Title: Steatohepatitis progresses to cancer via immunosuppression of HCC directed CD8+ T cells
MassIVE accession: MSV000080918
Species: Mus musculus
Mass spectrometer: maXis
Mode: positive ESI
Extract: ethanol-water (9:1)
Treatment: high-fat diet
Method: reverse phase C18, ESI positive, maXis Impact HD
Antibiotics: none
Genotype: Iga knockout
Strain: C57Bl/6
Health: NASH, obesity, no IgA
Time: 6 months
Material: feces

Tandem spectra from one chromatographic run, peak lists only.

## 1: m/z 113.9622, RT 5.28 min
113.9613	100
90.9482	27
81.9953	12
100.9420	11
103.0083	11
102.9478	7

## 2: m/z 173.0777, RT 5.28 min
173.0777	100
150.0144	21
130.9711	10
139.0257	10
167.0199	9
77.0020	8
167.9642	7
131.9483	7
132.0031	7
131.9308	7
155.9718	6
160.0737	6
130.9917	5
133.9170	4

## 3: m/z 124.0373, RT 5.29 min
124.0382	100
114.9737	5
79.0499	5

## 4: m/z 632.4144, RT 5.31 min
632.4123	100
447.2434	40
429.2336	26
355.2615	14
448.2448	12
465.2581	12
605.8937	7
356.2701	7
373.2720	6
411.2233	6
629.3741	5
199.1488	5
147.1154	5
605.3932	4
446.2749	4
446.7761	4
483.2643	4
623.4135	4

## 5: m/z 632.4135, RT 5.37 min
632.4121	100
447.2429	30
355.2645	23
429.2322	19
465.2546	17
605.3934	12
448.2461	8
373.2702	7
356.2725	7
147.1157	6
466.2613	6
374.2739	5
411.2350	5
317.1446	4
605.9061	4
430.2390	4
614.3860	4
410.2653	4

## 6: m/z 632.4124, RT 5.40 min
632.4149	100
355.2665	65
483.2611	44
538.2542	43
411.2210	40
373.2806	34
122.0739	30
439.1904	28
447.2426	28
630.3848	26
295.2326	26
445.2048	26
587.3605	25
467.4125	24
419.2779	24
200.1395	23
418.2302	22
465.2462	22

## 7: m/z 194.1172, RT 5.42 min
194.1149	100
135.0458	19
109.9489	18
81.0688	16
89.0583	15
155.9637	15
120.0801	14
150.0509	12
152.9470	12
169.9701	12
126.9710	11
171.0284	10
151.9388	7
171.1566	7
171.8360	5

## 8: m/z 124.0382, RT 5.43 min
124.0389	100
80.0441	6
117.9567	4

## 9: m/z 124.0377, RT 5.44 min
124.0378	100
113.9606	9
90.9471	6
98.9390	5
114.9572	4
84.9560	3

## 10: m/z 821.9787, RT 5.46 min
217.1180	100
713.4226	18
713.9251	14
328.1859	13
754.4412	12
741.4363	11
261.1632	10
316.1860	10
279.2298	9
415.2262	9
200.1871	9
218.1205	8
655.2846	8
641.3472	7
371.2552	7
399.2277	7
818.5983	7
295.1318	7

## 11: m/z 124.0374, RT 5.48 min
124.0376	100
80.0464	7

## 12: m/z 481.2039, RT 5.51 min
335.1900	100
353.2008	86
317.1790	32
371.2098	19
336.1961	16
354.2033	12
372.2122	7
462.2990	6
376.2198	6
355.1998	4
75.0224	4
358.2066	4

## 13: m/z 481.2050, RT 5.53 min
335.1893	100
353.2001	80
354.2044	21
317.1792	20
336.1926	11
371.2058	9
376.2137	6
299.1932	5

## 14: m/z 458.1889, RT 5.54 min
335.1916	100
353.2012	79
317.1783	71
344.2214	54
438.2293	49
456.3464	39
333.1521	32
228.1114	29
119.0824	25
336.1958	25
372.2151	25
323.2566	25
124.0661	24
253.1167	23
455.3228	22
351.2679	20
417.1781	20
130.0875	19

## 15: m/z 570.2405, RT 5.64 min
511.2047	100
411.1921	41
509.1666	40
512.2088	32
527.1693	32
429.2110	29
432.2475	27
493.1908	26
413.2333	25
187.1095	23
494.1924	21
546.1764	21
395.2318	20
431.2504	19
449.2574	19
567.3130	19
412.1540	18
247.0973	17

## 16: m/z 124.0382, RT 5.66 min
124.0379	100
108.9629	4
80.0462	3
79.0353	3
113.9624	3

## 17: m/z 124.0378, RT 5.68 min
124.0379	100
100.0306	5
114.9622	3

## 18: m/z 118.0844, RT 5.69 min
118.0830	100
100.0710	9

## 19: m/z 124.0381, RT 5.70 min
124.0378	100
113.9613	8
99.9475	4
83.9262	3

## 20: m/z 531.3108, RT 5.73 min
413.3046	100
531.3104	59
414.3075	24
395.2933	24
396.2966	8
309.2033	8
413.2543	7
415.3132	6
85.0255	5
279.2359	5

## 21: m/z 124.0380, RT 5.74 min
124.0395	100
96.0444	7
113.9679	5
80.0504	3
82.9280	2

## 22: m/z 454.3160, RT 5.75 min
454.3190	100
177.1311	9
147.1153	9
159.1155	8
373.2757	8
265.1447	8
324.9268	8
356.2793	8
437.2278	7
438.2567	7
452.3153	7
318.2293	7
435.2655	7
436.2142	7
131.0827	6
182.0893	6
361.1972	6
438.2283	6

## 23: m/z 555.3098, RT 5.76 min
555.3118	100
454.2993	6
472.3099	6
333.2070	5
552.2642	4
85.0271	4
148.0949	3
453.2921	3
378.2646	2
133.0979	2
203.1778	2
553.2780	2
357.2760	2
189.1615	2
471.3156	2
130.0854	2
553.3638	2
144.1016	1

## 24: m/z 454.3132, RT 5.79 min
454.3142	100
85.0265	17
334.2008	16
452.2085	16
179.1141	15
157.0515	14
335.1928	14
214.1726	13
339.2920	12
452.2980	12
173.1425	12
131.0778	12
329.1480	11
216.1545	11
283.1664	11
109.0650	11
289.1804	10
300.0597	10

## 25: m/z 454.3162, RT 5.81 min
454.3202	100
353.2045	13
275.2074	11
334.1559	11
85.0268	10
351.1620	10
431.3121	10
352.1693	10
95.0836	10
151.1093	10
210.9427	9
333.1485	9
452.2553	9
253.1278	8
273.1904	8
452.3088	8
214.1364	8
383.2891	8

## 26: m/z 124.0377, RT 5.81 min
124.0377	100
113.9638	15
106.0314	6
84.9520	5
105.9409	3
84.0447	2

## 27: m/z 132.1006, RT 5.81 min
132.1018	100
86.0950	63
113.9610	31
90.9024	12
87.1006	10
121.9619	10
123.9622	9
116.0662	5

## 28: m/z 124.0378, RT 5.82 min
124.0379	100
112.0156	7
113.9600	5
90.9444	3

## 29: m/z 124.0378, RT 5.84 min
124.0372	100
80.0459	10
99.9449	6
113.0349	5
114.9635	4

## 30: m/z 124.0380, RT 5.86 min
124.0385	100
80.0493	5
